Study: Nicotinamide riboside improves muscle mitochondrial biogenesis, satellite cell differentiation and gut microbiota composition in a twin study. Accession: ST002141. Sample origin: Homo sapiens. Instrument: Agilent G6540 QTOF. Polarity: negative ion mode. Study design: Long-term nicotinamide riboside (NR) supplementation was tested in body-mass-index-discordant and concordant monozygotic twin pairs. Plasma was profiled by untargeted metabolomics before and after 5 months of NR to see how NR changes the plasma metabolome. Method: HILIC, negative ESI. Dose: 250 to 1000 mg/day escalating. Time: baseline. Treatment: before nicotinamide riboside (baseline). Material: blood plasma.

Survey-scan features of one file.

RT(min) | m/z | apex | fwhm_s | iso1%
4.93 | 364.991 | 1.2e3 | 10 | -
4.94 | 777.003 | 1.3e3 | 35 | -
4.94 | 240.988 | 1.3e3 | 12 | -
4.94 | 624.989 | 1.2e3 | 4 | -
4.94 | 328.995 | 1.1e3 | 2 | -
4.94 | 220.987 | 1.1e3 | 12 | -
4.94 | 979.005 | 1.1e3 | 24 | -
4.94 | 861.005 | 1.1e3 | 29 | -
4.95 | 694.993 | 1.5e3 | 76 | -
4.95 | 442.994 | 1.5e3 | 65 | -
4.95 | 706.995 | 1.5e3 | 15 | -
4.95 | 332.995 | 1.3e3 | 12 | -
4.95 | 380.988 | 1.2e3 | 4 | -
4.95 | 835.011 | 1.2e3 | 9 | -
4.95 | 809.001 | 1.1e3 | 13 | -
4.95 | 784.995 | 1.1e3 | 17 | -
4.96 | 474.996 | 1.6e3 | 5 | -
4.96 | 334.990 | 1.6e3 | 41 | -
4.96 | 352.988 | 1.4e3 | 4 | -
4.96 | 644.992 | 1.3e3 | 40 | -
4.96 | 610.997 | 1.3e3 | 15 | -
4.96 | 716.992 | 1.1e3 | 6 | -
4.97 | 284.996 | 1.8e3 | 20 | -
4.97 | 288.996 | 1.6e3 | 22 | -
4.97 | 322.992 | 1.6e3 | 8 | -
4.97 | 596.992 | 1.4e3 | 5 | -
4.97 | 444.985 | 1.4e3 | 20 | -
4.97 | 650.999 | 1.3e3 | 42 | -
4.97 | 887.004 | 1.1e3 | 31 | -
4.97 | 281.005 | 1.1e3 | 6 | -
4.97 | 761.000 | 1.1e3 | 15 | -
4.98 | 336.989 | 1.6e3 | 10 | -
4.98 | 506.997 | 1.5e3 | 8 | -
4.98 | 711.004 | 1.4e3 | 20 | -
4.98 | 797.002 | 1.3e3 | 39 | -
4.98 | 895.000 | 1.1e3 | 30 | -
4.99 | 312.991 | 1.6e3 | 58 | -
4.99 | 598.995 | 1.6e3 | 46 | -
4.99 | 494.988 | 1.5e3 | 32 | -
4.99 | 278.991 | 1.1e3 | 11 | -
5.00 | 258.997 | 1.6e3 | 16 | -
5.00 | 346.994 | 1.5e3 | 35 | -
5.00 | 254.989 | 1.3e3 | 16 | -
5.00 | 380.993 | 1.2e3 | 5 | -
5.00 | 270.985 | 1.2e3 | 6 | -
5.00 | 855.003 | 1.1e3 | 67 | -
5.00 | 915.003 | 1.1e3 | 32 | -
5.01 | 480.994 | 1.5e3 | 28 | -
5.01 | 444.992 | 1.5e3 | 7 | -
5.01 | 634.998 | 1.4e3 | 67 | -
5.01 | 668.998 | 1.3e3 | 21 | -
5.02 | 296.996 | 1.6e3 | 21 | -
5.02 | 164.836 | 1.4e3 | 41 | -
5.03 | 426.985 | 1.4e3 | 10 | -
5.03 | 688.993 | 1.2e3 | 6 | -
5.03 | 851.000 | 1.2e3 | 26 | -
5.03 | 833.003 | 1.1e3 | 20 | -
5.04 | 394.989 | 1.7e3 | 4 | -
5.04 | 286.988 | 1.4e3 | 15 | -
5.04 | 486.998 | 1.3e3 | 4 | -
5.04 | 270.983 | 1.1e3 | 14 | -
5.04 | 743.006 | 1.1e3 | 7 | -
5.05 | 252.992 | 1.7e3 | 43 | -
5.05 | 548.997 | 1.6e3 | 28 | -
5.05 | 520.993 | 1.6e3 | 31 | -
5.05 | 372.989 | 1.4e3 | 7 | -
5.05 | 753.000 | 1.1e3 | 18 | -
5.05 | 236.982 | 1.1e3 | 4 | -
5.06 | 588.996 | 1.7e3 | 21 | -
5.06 | 546.996 | 1.7e3 | 46 | -
5.06 | 771.003 | 1.2e3 | 63 | -
5.06 | 843.003 | 1.2e3 | 76 | -
5.06 | 380.986 | 1.1e3 | 6 | -
5.06 | 224.997 | 1.0e3 | 23 | -
5.07 | 432.991 | 1.4e3 | 9 | -
5.08 | 572.989 | 1.6e3 | 6 | -
5.08 | 392.983 | 1.4e3 | 6 | -
5.08 | 856.999 | 1.1e3 | 7 | -
5.09 | 400.993 | 1.7e3 | 4 | -
5.09 | 240.990 | 1.6e3 | 25 | -
5.09 | 638.995 | 1.5e3 | 53 | -
5.09 | 470.995 | 1.4e3 | 9 | -
5.09 | 448.999 | 1.4e3 | 5 | -
5.10 | 352.992 | 1.5e3 | 6 | -
5.10 | 586.993 | 1.5e3 | 9 | -
5.10 | 769.003 | 1.2e3 | 34 | -
5.11 | 528.995 | 1.8e3 | 70 | -
5.11 | 354.990 | 1.7e3 | 17 | -
5.11 | 452.988 | 1.6e3 | 5 | -
5.11 | 368.994 | 1.6e3 | 8 | -
5.11 | 372.996 | 1.6e3 | 15 | -
5.11 | 304.986 | 1.3e3 | 11 | -
5.12 | 696.999 | 1.6e3 | 115 | -
5.12 | 587.000 | 1.3e3 | 39 | -
5.12 | 641.001 | 1.0e3 | 9 | -
5.13 | 386.994 | 1.6e3 | 5 | -
5.13 | 538.997 | 1.5e3 | 14 | -
5.13 | 380.992 | 1.3e3 | 23 | -
5.13 | 526.996 | 1.3e3 | 8 | -
5.14 | 394.983 | 1.6e3 | 8 | -
5.14 | 388.994 | 1.5e3 | 12 | -
5.14 | 506.991 | 1.5e3 | 11 | -
5.14 | 290.988 | 1.2e3 | 4 | -
5.15 | 518.989 | 1.6e3 | 8 | -
5.15 | 259.001 | 1.4e3 | 10 | -
5.15 | 712.996 | 1.3e3 | 10 | -
5.15 | 772.996 | 1.1e3 | 16 | -
5.15 | 917.004 | 1.1e3 | 43 | -
5.15 | 867.010 | 1.1e3 | 8 | -
5.15 | 1037.005 | 1.1e3 | 43 | -
5.16 | 615.001 | 1.5e3 | 6 | -
5.16 | 320.999 | 1.3e3 | 9 | -
5.17 | 496.996 | 1.5e3 | 18 | -
5.17 | 476.994 | 1.3e3 | 4 | -
5.17 | 272.996 | 1.1e3 | 6 | -
5.18 | 532.995 | 1.7e3 | 122 | -
5.18 | 520.992 | 1.5e3 | 4 | -
5.18 | 530.996 | 1.5e3 | 53 | -
5.18 | 576.995 | 1.4e3 | 44 | -
5.18 | 626.995 | 1.3e3 | 13 | -
5.18 | 512.992 | 1.2e3 | 10 | -
5.18 | 883.003 | 1.2e3 | 11 | -
5.18 | 891.007 | 1.1e3 | 19 | -
5.19 | 342.987 | 1.7e3 | 34 | -
5.19 | 402.995 | 1.6e3 | 39 | -
5.19 | 618.995 | 1.5e3 | 13 | -
5.19 | 410.991 | 1.4e3 | 24 | -
5.19 | 298.991 | 1.3e3 | 14 | -
5.19 | 364.994 | 1.3e3 | 6 | -
5.19 | 330.990 | 1.1e3 | 5 | -
5.20 | 424.994 | 1.6e3 | 7 | -
5.20 | 698.998 | 1.4e3 | 160 | -
5.20 | 702.998 | 1.4e3 | 50 | -
5.20 | 316.990 | 1.3e3 | 2 | -
5.20 | 846.999 | 1.1e3 | 22 | -
5.21 | 526.994 | 1.4e3 | 24 | -
5.21 | 188.983 | 1.4e3 | 13 | -
5.21 | 1005.004 | 1.2e3 | 68 | -
5.21 | 959.006 | 1.1e3 | 13 | -
5.22 | 470.992 | 1.7e3 | 12 | -
5.22 | 480.994 | 1.5e3 | 54 | -
5.22 | 486.998 | 1.4e3 | 9 | -
5.22 | 572.996 | 1.4e3 | 17 | -
5.22 | 200.997 | 1.3e3 | 7 | -
5.22 | 668.998 | 1.2e3 | 9 | -
5.22 | 833.007 | 1.1e3 | 8 | -
5.22 | 713.004 | 1.1e3 | 3 | -
5.23 | 134.865 | 1.8e3 | 48 | -
5.23 | 370.995 | 1.6e3 | 21 | -
5.23 | 456.993 | 1.6e3 | 70 | -
5.23 | 448.998 | 1.5e3 | 10 | -
5.23 | 254.991 | 1.3e3 | 31 | -
5.23 | 536.990 | 1.1e3 | 7 | -
5.24 | 372.993 | 1.8e3 | 10 | -
5.24 | 606.997 | 1.6e3 | 92 | -
5.24 | 474.990 | 1.4e3 | 25 | -
5.24 | 352.991 | 1.4e3 | 18 | -
5.24 | 939.006 | 1.1e3 | 39 | -
5.25 | 452.995 | 1.7e3 | 19 | -
5.25 | 596.997 | 1.6e3 | 24 | -
5.25 | 684.996 | 1.3e3 | 46 | -
5.26 | 522.995 | 1.7e3 | 59 | -
5.26 | 610.996 | 1.4e3 | 32 | -
5.26 | 292.986 | 1.3e3 | 4 | -
5.26 | 328.988 | 1.2e3 | 17 | -
5.26 | 314.993 | 1.2e3 | 7 | -
5.26 | 176.998 | 1.1e3 | 40 | -
5.26 | 655.001 | 1.1e3 | 4 | -
5.26 | 310.995 | 1.1e3 | 4 | -
5.27 | 306.997 | 1.7e3 | 46 | -
5.27 | 274.994 | 1.6e3 | 13 | -
5.27 | 348.993 | 1.6e3 | 29 | -
5.27 | 594.989 | 1.4e3 | 15 | -
5.27 | 296.992 | 1.1e3 | 9 | -
5.28 | 432.995 | 1.8e3 | 21 | -
5.28 | 386.989 | 1.6e3 | 15 | -
5.28 | 266.991 | 1.4e3 | 12 | -
5.28 | 360.991 | 1.2e3 | 29 | -
5.28 | 753.002 | 1.2e3 | 35 | -
5.28 | 260.997 | 1.2e3 | 10 | -
5.28 | 320.992 | 1.1e3 | 7 | -
5.29 | 600.995 | 1.4e3 | 32 | -
5.29 | 808.998 | 1.1e3 | 13 | -
5.30 | 340.992 | 1.5e3 | 8 | -
5.30 | 484.998 | 1.4e3 | 6 | -
5.30 | 857.004 | 1.1e3 | 36 | -
5.31 | 506.994 | 1.8e3 | 50 | -
5.31 | 394.985 | 1.7e3 | 42 | -
5.32 | 252.992 | 1.5e3 | 29 | -
5.32 | 220.987 | 1.5e3 | 34 | -
5.32 | 388.994 | 1.5e3 | 20 | -
5.32 | 624.996 | 1.5e3 | 20 | -
5.32 | 733.005 | 1.3e3 | 11 | -
5.32 | 675.007 | 1.2e3 | 9 | -
5.32 | 853.001 | 1.1e3 | 51 | -
5.32 | 819.002 | 1.1e3 | 54 | -
5.32 | 911.002 | 1.1e3 | 26 | -
5.33 | 518.996 | 1.7e3 | 29 | -
5.33 | 464.996 | 1.5e3 | 50 | -
5.33 | 629.001 | 1.3e3 | 7 | -
